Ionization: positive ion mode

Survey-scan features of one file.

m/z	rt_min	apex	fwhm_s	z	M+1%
100.514	7.36	1.5e1	13	-	-
143.965	7.36	1.3e1	8	-	-
113.017	7.36	7.8e0	9	-	-
139.993	7.37	1.3e1	4	-	-
115.967	7.40	1.8e1	15	-	-
473.104	7.42	1.5e1	4	-	-
130.008	7.44	1.9e1	7	-	-
113.017	7.44	8.5e0	5	-	-
176.973	7.45	8.1e0	4	-	-
158.003	7.48	3.8e1	28	-	-
117.962	7.48	8.1e0	8	-	-
186.953	7.49	4.2e1	17	-	-
169.978	7.50	1.4e1	5	-	-
117.937	7.50	7.1e0	3	-	-
147.116	7.52	4.6e1	4	-	-
165.127	7.53	5.2e1	3	-	-
147.119	7.53	4.3e1	5	-	-
145.935	7.53	7.1e0	3	-	-
102.019	7.53	1.6e1	13	-	-
324.065	7.54	1.3e1	3	-	-
130.011	7.58	1.2e1	6	-	-
717.351	7.59	5.8e1	4	-	-
685.404	7.59	3.7e1	3	-	-
100.511	7.59	1.5e1	16	-	-
177.122	7.59	4.8e1	4	-	-
267.054	7.59	2.1e1	3	-	-
167.140	7.59	1.7e1	3	-	-
283.083	7.59	1.3e1	6	-	-
179.140	7.59	1.2e1	3	-	-
683.416	7.60	4.2e1	2	-	-
115.969	7.63	2.0e1	3	-	-
323.065	7.63	1.9e1	4	-	-
169.975	7.63	1.7e1	6	-	-
130.008	7.64	1.8e1	3	-	-
154.990	7.64	1.7e1	3	-	-
100.514	7.64	1.3e1	11	-	-
111.984	7.64	1.8e1	11	-	-
156.966	7.64	1.1e1	3	-	-
114.974	7.64	9.1e0	4	-	-
110.021	7.65	2.6e1	38	-	-
143.042	7.65	8.6e0	5	-	-
139.991	7.67	2.0e1	3	-	-
112.522	7.68	9.1e0	3	-	-
113.018	7.68	6.4e0	9	-	-
273.076	7.69	2.8e1	4	-	-
135.117	7.69	2.1e1	3	-	-
137.134	7.70	2.9e1	4	-	-
133.105	7.70	2.8e1	4	-	-
149.142	7.70	8.8e0	3	-	-
453.252	7.70	5.1e1	3	-	-
270.068	7.70	2.4e1	4	-	-
297.093	7.70	9.1e0	4	-	-
139.988	7.72	1.5e1	5	-	-
143.036	7.73	6.1e0	6	-	-
241.876	7.75	1.2e1	6	-	-
186.954	7.75	5.6e1	10	-	-
110.020	7.76	3.0e1	6	-	-
171.990	7.76	1.4e1	4	-	-
130.012	7.77	1.7e1	4	-	-
141.963	7.78	4.4e1	15	-	-
158.004	7.78	3.4e1	6	-	-
137.993	7.78	6.6e0	3	-	-
112.517	7.80	6.1e0	4	-	-
145.930	7.81	1.3e1	4	-	-
101.070	7.81	7.6e0	4	-	-
154.988	7.83	1.7e1	6	-	-
112.018	7.84	4.1e1	19	-	-
111.521	7.85	1.0e1	8	-	-
467.250	7.86	1.0e1	5	-	-
449.226	7.86	7.1e0	4	-	-
128.954	7.88	5.7e1	25	-	-
139.986	7.88	1.9e1	8	-	-
159.964	7.89	1.7e1	5	-	-
114.972	7.90	1.4e1	4	-	-
110.023	7.91	1.8e1	5	-	-
679.222	7.91	1.4e1	4	-	-
117.936	7.91	8.6e0	6	-	-
130.008	7.92	1.9e1	4	-	-
129.960	7.92	7.0e0	5	-	-
156.975	7.93	1.5e1	10	-	-
682.211	7.93	1.4e1	3	-	-
620.165	7.93	7.1e0	3	-	-
158.002	7.94	3.5e1	15	-	-
609.244	7.94	1.4e1	2	-	-
111.985	7.95	2.1e1	8	-	-
114.975	7.95	1.1e1	4	-	-
231.038	7.95	7.1e0	3	-	-
113.017	7.95	6.7e0	3	-	-
302.239	7.96	2.3e1	3	-	-
149.950	7.96	6.1e0	4	-	-
102.017	7.97	1.8e1	7	-	-
636.181	7.97	1.9e1	5	-	-
548.244	7.97	9.1e0	4	-	-
112.960	7.98	1.5e1	10	-	-
110.518	7.98	6.1e0	5	-	-
130.966	8.00	4.8e1	4	-	-
126.960	8.00	7.1e0	4	-	-
128.957	8.01	5.6e1	3	-	-
186.956	8.01	4.7e1	15	-	-
275.878	8.02	6.3e0	4	-	-
110.022	8.02	2.5e1	27	-	-
116.977	8.02	6.2e0	11	-	-
141.961	8.03	4.5e1	21	-	-
130.013	8.03	2.3e1	9	-	-
112.522	8.03	1.0e1	3	-	-
184.981	8.05	1.6e1	5	-	-
114.970	8.05	9.1e0	6	-	-
100.017	8.05	6.1e0	5	-	-
186.952	8.07	4.2e1	5	-	-
145.929	8.07	1.2e1	2	-	-
236.932	8.07	8.9e0	4	-	-
110.019	8.08	2.3e1	5	-	-
156.979	8.09	1.6e1	6	-	-
159.966	8.09	1.2e1	9	-	-
128.953	8.10	5.1e1	4	-	-
303.867	8.10	8.1e0	5	-	-
145.935	8.12	1.7e1	5	-	-
117.961	8.12	8.3e0	8	-	-
126.962	8.12	7.1e0	7	-	-
182.975	8.13	1.0e1	4	-	-
258.876	8.13	1.4e1	4	1	22
128.955	8.15	5.2e1	41	-	-
112.965	8.15	1.6e1	5	-	-
117.937	8.16	8.6e0	3	-	-
485.269	8.16	8.1e0	3	-	-
112.517	8.16	7.1e0	6	-	-
156.962	8.18	8.1e0	6	-	-
130.009	8.19	1.5e1	7	-	-
112.960	8.20	1.2e1	7	-	-
182.975	8.22	1.4e1	3	-	-
140.996	8.23	8.2e0	4	-	-
130.012	8.24	2.6e1	6	-	-
113.014	8.25	6.6e0	3	-	-
139.990	8.26	1.9e1	5	-	-
449.240	8.26	8.1e0	3	-	-
111.985	8.27	2.0e1	9	-	-
159.964	8.27	1.2e1	5	-	-
102.018	8.28	2.0e1	8	-	-
137.986	8.28	9.1e0	5	-	-
117.940	8.28	9.1e0	5	-	-
175.138	8.30	7.7e0	4	-	-
158.003	8.31	3.5e1	24	-	-
228.187	8.32	5.8e1	9	-	-
102.013	8.32	1.5e1	5	-	-
117.967	8.32	1.2e1	3	-	-
186.958	8.33	4.4e1	7	-	-
175.148	8.34	6.1e0	8	-	-
139.992	8.35	1.5e1	6	-	-
111.522	8.36	1.4e1	6	-	-
171.993	8.38	1.5e1	6	-	-
130.970	8.40	5.4e1	10	-	-
141.965	8.41	4.2e1	3	-	-
149.133	8.41	6.1e0	2	-	-
102.013	8.44	1.2e1	4	-	-
112.522	8.44	7.1e0	4	-	-
467.241	8.45	1.1e1	3	-	-
186.954	8.46	5.1e1	11	-	-
171.991	8.48	1.5e1	5	-	-
111.986	8.49	2.2e1	7	-	-
102.021	8.49	1.7e1	5	-	-
102.096	8.49	7.1e0	3	-	-
144.983	8.49	6.1e0	4	-	-
112.963	8.50	1.6e1	5	-	-
117.961	8.52	1.1e1	4	-	-
156.988	8.52	6.1e0	5	-	-
100.018	8.54	7.1e0	5	-	-
149.951	8.55	8.1e0	5	-	-
112.019	8.56	4.4e1	40	-	-
130.011	8.56	2.3e1	12	-	-
145.936	8.56	1.5e1	9	-	-
139.989	8.57	1.9e1	10	-	-
143.957	8.58	1.4e1	7	-	-
131.973	8.58	6.1e0	5	-	-
141.004	8.61	1.2e1	3	-	-
171.993	8.62	1.5e1	11	-	-
186.957	8.64	4.6e1	8	-	-
112.020	8.65	4.3e1	3	-	-
102.018	8.65	1.9e1	2	-	-
111.985	8.66	2.3e1	6	-	-
115.969	8.66	2.2e1	18	-	-
114.976	8.66	1.4e1	4	-	-
159.957	8.66	7.8e0	3	-	-
147.970	8.66	6.1e0	3	-	-
110.022	8.67	2.8e1	34	-	-
141.962	8.68	4.4e1	7	-	-
158.004	8.68	3.4e1	16	-	-
169.980	8.68	1.3e1	7	-	-
102.020	8.71	2.0e1	4	-	-
130.009	8.72	2.0e1	3	-	-
111.523	8.73	1.3e1	15	-	-
113.015	8.74	6.6e0	3	-	-
153.980	8.74	7.1e0	5	-	-
143.962	8.75	1.6e1	7	-	-
241.875	8.75	1.3e1	5	-	-
159.967	8.75	1.3e1	4	-	-
102.033	8.75	8.1e0	5	-	-
101.074	8.75	6.1e0	6	-	-
143.044	8.76	9.1e0	7	-	-
158.003	8.79	3.4e1	4	-	-
169.976	8.79	1.6e1	6	-	-
